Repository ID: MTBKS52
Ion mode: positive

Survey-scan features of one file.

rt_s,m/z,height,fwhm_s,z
804,142.988,1.7e1,3,-
804,282.889,1.2e1,5,-
804,137.960,1.2e1,9,-
804,100.011,2.3e1,11,-
805,158.965,5.6e1,5,-
805,139.012,9.1e0,5,-
806,166.969,1.1e1,3,-
806,108.959,1.1e1,7,-
807,526.524,7.1e0,4,-
807,128.963,5.1e0,6,-
808,149.950,6.1e0,5,-
809,110.517,1.9e1,3,-
809,153.970,1.7e1,4,-
809,271.878,8.0e0,4,-
809,157.997,7.8e0,3,-
810,112.518,5.3e1,14,-
810,186.976,9.1e1,7,-
810,154.973,6.6e1,6,-
811,101.509,1.4e1,15,-
811,151.976,1.2e1,5,-
811,149.992,1.0e1,5,-
811,113.019,5.3e1,6,-
813,111.522,7.6e1,5,-
814,140.995,4.9e1,6,-
814,141.963,7.8e1,5,-
814,102.027,1.5e1,3,-
815,550.520,9.1e0,5,-
815,143.961,7.2e1,4,-
815,178.994,1.5e1,4,-
816,554.579,1.0e1,5,-
816,125.956,7.1e0,5,-
816,130.972,9.1e0,4,-
816,574.521,9.1e0,5,-
817,114.013,1.3e1,5,-
817,188.971,1.2e1,3,-
817,100.012,1.9e1,5,-
817,115.976,1.1e1,4,-
818,195.997,3.7e1,6,-
818,225.991,1.7e1,5,-
818,620.609,1.4e1,8,-
